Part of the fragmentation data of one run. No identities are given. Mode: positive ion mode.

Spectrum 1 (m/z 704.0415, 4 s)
m/z,RA
86.0949,5
602.0229,21
644.0101,100
645.0120,14
646.0232,5

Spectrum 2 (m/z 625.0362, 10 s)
m/z,RA
393.9699,2
455.9883,2
475.9942,3
477.9904,5
540.0066,12
558.0163,4
622.0286,100
623.0311,17

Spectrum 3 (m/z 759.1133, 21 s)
m/z,RA
121.0652,37
122.0677,5
138.0919,14
139.0946,3
622.0289,100
623.0317,15

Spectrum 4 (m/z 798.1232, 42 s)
m/z,RA
132.0469,3
132.0800,3
142.0628,2
159.0271,3
159.0923,13
160.0759,100
161.0782,15
177.1018,87
178.1067,8
210.0486,2
275.0753,3
622.0278,8

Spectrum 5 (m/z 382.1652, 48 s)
m/z,RA
84.9595,7
138.0227,5
156.0332,11
174.0442,8
184.0282,100
185.0319,7
192.0543,2
202.0390,94
203.0422,7
220.0497,29
255.1036,2
283.0968,20
301.1070,5

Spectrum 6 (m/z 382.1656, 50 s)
m/z,RA
84.9600,6
138.0225,6
156.0338,10
174.0429,5
184.0285,100
185.0320,6
192.0553,3
202.0392,92
203.0419,7
220.0496,30
221.0519,4
283.0966,20
301.1071,5

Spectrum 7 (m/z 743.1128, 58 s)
m/z,RA
105.0698,18
122.0569,3
122.0957,16
123.0987,2
540.0172,2
622.0302,100
623.0314,14
644.0064,8

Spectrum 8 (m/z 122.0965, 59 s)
m/z,RA
77.0384,39
78.0427,3
79.0546,39
80.0588,4
95.0479,6
103.0541,61
104.0577,10
105.0477,6
105.0700,100
106.0735,11

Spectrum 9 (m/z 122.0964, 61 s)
m/z,RA
77.0389,34
78.0423,2
79.0544,37
80.0580,3
81.0337,4
95.0487,6
102.0459,2
103.0543,71
104.0581,4
105.0456,6
105.0700,100
106.0735,10

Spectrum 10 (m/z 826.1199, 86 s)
m/z,RA
188.0712,39
189.0731,4
205.0960,14
249.0611,2
540.0115,3
622.0294,100
623.0342,15

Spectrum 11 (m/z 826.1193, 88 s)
m/z,RA
188.0705,39
189.0750,7
205.0975,15
206.1012,3
227.0795,2
249.0589,2
622.0292,100
623.0290,10
624.0400,3

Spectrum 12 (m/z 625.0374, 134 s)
m/z,RA
393.9705,3
455.9879,2
475.9923,2
477.9891,4
540.0063,13
558.0163,4
622.0286,100
623.0312,17

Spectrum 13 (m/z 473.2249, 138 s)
m/z,RA
116.0695,9
195.0502,6
195.0763,71
196.0793,7
223.0709,100
224.0749,12
260.1381,5
294.1494,6
322.1427,14

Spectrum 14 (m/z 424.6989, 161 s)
m/z,RA
70.0652,4
103.0536,4
115.0872,3
120.0806,100
121.0834,13
127.0497,4
129.0661,4
140.0815,3
158.0909,5
173.0552,3
175.1190,13
191.1187,12
212.1398,7
213.1271,3
231.0608,3
244.0929,4
255.1462,24
256.1455,4
288.0873,9
343.2124,14
344.2141,6
359.1229,5

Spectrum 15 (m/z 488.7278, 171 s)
m/z,RA
70.0659,3
101.0715,5
120.0807,100
121.0841,13
129.0644,6
158.0932,6
173.0560,4
175.1198,15
177.1018,10
191.1174,7
205.0970,7
212.1400,5
231.1113,3
244.0955,4
255.1454,25
272.1697,8
276.1359,8
288.0834,10
326.1815,4
343.2080,23
344.2109,4
458.2378,10

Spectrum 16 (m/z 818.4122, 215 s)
m/z,RA
86.0968,11
126.0542,11
173.0948,9
201.1213,19
215.1399,16
229.1201,15
243.1334,22
344.1447,100
345.1514,18
356.2175,8
358.1609,16
429.2331,15
445.1873,9
457.2284,21
473.1867,43
474.1935,12
558.2731,9
586.2689,52
587.2742,16
699.3529,31
700.3591,8
818.4115,17

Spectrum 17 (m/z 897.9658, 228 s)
m/z,RA
143.1174,8
175.1082,9
180.0996,9
185.0929,11
203.1015,14
229.1536,100
230.1544,15
242.1139,32
260.1235,37
303.1707,11
345.2135,36
373.2108,26
374.2102,12
444.2816,10
452.2291,12
472.2786,18
585.3683,8
608.3109,9
784.3970,11
867.3845,10
883.3611,8
897.9639,22

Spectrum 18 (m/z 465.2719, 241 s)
m/z,RA
109.0758,2
120.0809,2
162.1052,2
170.0926,5
180.1021,4
197.1402,4
224.1041,4
241.1314,8
270.1373,2
271.1434,4
285.1594,12
343.1646,16
344.1739,100
345.1763,18
463.1895,2
465.2716,15

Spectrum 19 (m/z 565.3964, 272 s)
m/z,RA
86.0959,2
158.0935,4
175.1194,7
319.2372,2
337.2505,2
369.1761,3
403.1573,3
417.1383,2
467.1432,7
483.1179,2
485.1506,20
487.1466,2
494.3354,3
495.3396,3
503.1638,6
504.1669,2
547.3874,5
548.3950,2
549.3281,2
562.3535,1
563.3538,5
565.3970,100

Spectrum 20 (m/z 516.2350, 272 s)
m/z,RA
107.0854,7
142.9380,38
165.0907,6
271.2047,7
285.1189,7
286.1229,8
293.1646,7
301.1546,100
302.1579,13
303.1328,9
328.1453,11
329.1453,18
355.2623,8
371.1604,8
393.2031,6
401.1715,14
413.1748,14
429.1647,42
430.1668,6
431.1836,16
462.2724,6
516.2350,37

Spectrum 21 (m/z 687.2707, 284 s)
m/z,RA
124.0742,4
166.0846,6
180.1026,55
181.1050,5
273.1234,2
297.1256,3
299.1388,100
300.1420,18
301.1507,5
303.1712,58
304.1727,11
379.1015,3
397.1078,29
398.1129,4
464.2202,10
465.2194,4
562.1940,3
589.3019,6
590.3041,5
653.3070,3

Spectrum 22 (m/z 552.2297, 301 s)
m/z,RA
126.0216,7
393.2111,18
394.2148,6
395.2271,88
396.2324,20
411.2229,14
412.2234,10
413.2357,100
414.2393,29
426.3316,12
429.2302,14
431.2491,34
432.2487,9
491.1773,8
493.1942,91
494.1956,29
495.1937,8
509.1878,11
511.2040,50
512.2044,17
513.2040,10
549.3464,7

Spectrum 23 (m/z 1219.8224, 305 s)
m/z,RA
245.1548,3
271.1689,6
335.2385,15
336.2411,4
353.2487,85
354.2532,20
355.2540,4
371.2585,48
372.2621,12
373.2705,3
389.2690,100
390.2726,27
391.2753,4
407.2794,64
408.2822,18
409.2870,2
795.5417,5
796.5421,2
813.5504,19
814.5507,12
815.5578,4

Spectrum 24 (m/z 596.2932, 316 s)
m/z,RA
148.0049,1
180.1017,2
243.1139,1
255.1121,1
265.1318,1
285.1247,4
299.1392,32
300.1459,2
301.1183,1
301.1423,1
303.1306,2
330.2463,1
501.3576,2
526.2966,1
543.2636,1
560.2773,2
562.3470,1
577.2708,1
578.2833,8
579.2712,1
594.2773,22
596.2928,100

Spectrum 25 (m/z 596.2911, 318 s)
m/z,RA
159.0954,2
180.1020,19
188.0703,7
204.0877,3
205.0973,8
285.1277,2
299.1386,21
303.1724,8
304.1729,2
337.2528,7
501.3566,2
541.3441,8
544.3474,6
545.3495,2
560.2749,2
562.3544,2
576.2662,4
578.2818,11
579.2806,4
581.2782,2
594.2800,39
596.2930,100

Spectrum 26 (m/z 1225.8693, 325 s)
m/z,RA
337.2524,2
355.2635,61
356.2671,16
373.2738,100
374.2773,25
375.2806,3
391.2848,6
781.5619,2
799.5717,6
800.5745,3
817.5815,22
818.5847,11
819.5891,4

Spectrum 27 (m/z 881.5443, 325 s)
m/z,RA
245.1539,3
337.2528,4
339.2690,4
355.2637,100
356.2672,29
357.2789,52
358.2822,13
373.2742,59
374.2775,17
375.2837,3
391.2841,3

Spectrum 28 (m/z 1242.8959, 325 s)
m/z,RA
355.2642,48
356.2666,10
357.2779,2
373.2746,100
374.2781,27
375.2816,3
391.2857,17
392.2887,5
426.3223,80
427.3250,20
428.3247,4
431.2769,15
799.5748,6
800.5696,3
817.5828,32
818.5881,20
819.5925,6
834.6112,4
835.6036,3
839.5660,4

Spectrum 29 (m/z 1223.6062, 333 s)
m/z,RA
329.1182,2
347.1279,3
365.1382,2
506.1986,2
508.2122,10
509.2166,3
615.3157,6
631.2809,100
632.2841,36
633.2859,9
637.2968,6
1223.6063,47

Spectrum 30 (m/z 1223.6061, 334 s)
m/z,RA
313.1504,3
325.1506,2
329.1157,4
347.1286,3
365.1404,4
506.1922,4
508.2127,10
615.3154,11
631.2824,100
632.2864,28
633.2877,11
634.2775,3
637.2980,7
1223.6077,34

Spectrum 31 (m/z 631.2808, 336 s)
m/z,RA
169.0112,17
170.9920,7
185.0075,38
186.0052,16
204.0851,9
211.9797,8
212.0173,39
214.0118,6
240.0164,10
258.0233,100
259.0262,25
260.0222,12
301.0312,10
329.1231,12
345.1372,5
347.1281,11
359.2191,7
365.1341,5
508.2042,8
565.4027,8
629.4105,12
631.2747,16

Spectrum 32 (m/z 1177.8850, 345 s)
m/z,RA
339.2689,6
357.2794,100
358.2826,26
359.2859,3
375.2896,26
376.2927,7

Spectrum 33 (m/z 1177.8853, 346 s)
m/z,RA
339.2674,6
357.2792,100
358.2832,25
359.2864,4
375.2890,22
376.2937,5

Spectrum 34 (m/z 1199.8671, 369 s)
m/z,RA
415.2830,100
416.2864,26
417.2894,4
433.2932,12
434.2972,3
807.5753,18
808.5788,10
809.5817,3

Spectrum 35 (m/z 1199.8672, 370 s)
m/z,RA
413.2671,5
415.2828,100
416.2863,26
417.2896,4
433.2934,11
434.2967,3
807.5746,16
808.5782,9
809.5803,2

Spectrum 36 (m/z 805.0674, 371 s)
m/z,RA
357.2792,23
358.2831,6
413.2668,22
414.2701,6
415.2823,100
416.2858,20
417.2892,2
433.2932,11
434.2957,2
608.4187,3
608.9203,2

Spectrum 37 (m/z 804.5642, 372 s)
m/z,RA
355.2635,3
357.2794,22
358.2840,5
373.2746,2
411.2650,3
413.2665,100
414.2708,25
415.2819,84
416.2863,15
433.2932,10
608.9190,2

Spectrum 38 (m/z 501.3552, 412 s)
m/z,RA
86.0982,3
443.2550,13
444.2615,5
499.3463,5
501.3564,100

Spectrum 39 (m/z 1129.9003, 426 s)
m/z,RA
135.1152,3
149.1292,3
151.1477,2
163.1477,3
191.1806,2
195.1367,3
209.1517,3
223.1677,3
237.1900,2
249.1835,5
263.2021,4
277.2140,2
323.2746,8
341.2834,16
342.2865,4
359.2946,100
360.2969,24
361.3012,6

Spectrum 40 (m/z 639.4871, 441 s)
m/z,RA
165.0861,5
204.0592,6
321.2084,31
322.2126,8
339.1341,6
339.2217,100
340.2269,14
345.2445,5
355.2094,4
357.2312,84
358.2347,23
375.2420,34
376.2384,6
639.4885,22

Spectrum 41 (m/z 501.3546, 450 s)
m/z,RA
197.0842,4
501.3544,100

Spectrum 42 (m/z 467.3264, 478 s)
m/z,RA
132.0800,10
143.0748,5
146.0607,13
159.0907,24
188.0719,100
189.0709,9
205.0935,10
311.2957,9
368.3652,7
369.3488,5

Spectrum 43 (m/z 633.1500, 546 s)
m/z,RA
80.9472,4
123.0418,4
153.0524,5
209.0820,6
223.0662,8
293.1385,4
333.1674,4
355.0723,10
356.0747,4
357.0705,12
631.5181,4
633.1475,100

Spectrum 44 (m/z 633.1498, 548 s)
m/z,RA
184.8857,9
283.0490,6
285.0161,6
357.0713,13
633.1525,100

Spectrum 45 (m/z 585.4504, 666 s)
m/z,RA
107.9685,5
123.0411,10
137.0600,6
158.9635,7
181.0840,10
209.0742,6
253.1062,5
299.1207,7
323.1478,6
371.1801,5
415.2833,5
529.3760,9
582.3727,17
582.8889,7
583.2919,6
583.3271,6
583.3828,10
585.4488,100

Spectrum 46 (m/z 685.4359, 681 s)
m/z,RA
685.4356,100

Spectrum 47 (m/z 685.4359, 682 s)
m/z,RA
685.4355,100

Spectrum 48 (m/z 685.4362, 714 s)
m/z,RA
123.0405,8
158.9649,10
159.0408,5
175.0335,5
181.0859,10
216.9239,7
218.9191,4
226.9526,4
237.1085,4
243.9416,6
295.1522,4
343.2239,6
365.1988,4
683.3105,5
683.3434,6
683.4053,5
683.6369,6
685.4335,100

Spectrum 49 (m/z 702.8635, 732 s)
m/z,RA
90.9757,5
158.9640,26
226.9516,100
227.9577,2
294.9396,4
362.9267,16
430.9119,5

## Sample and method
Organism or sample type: Acinonyx jubatus
Mass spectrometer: maXis
Sample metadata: health: healthy; method: C18 positive ESI maXis; material: feces; time: DAY 1; treatment: diet change to new meat diet
Study: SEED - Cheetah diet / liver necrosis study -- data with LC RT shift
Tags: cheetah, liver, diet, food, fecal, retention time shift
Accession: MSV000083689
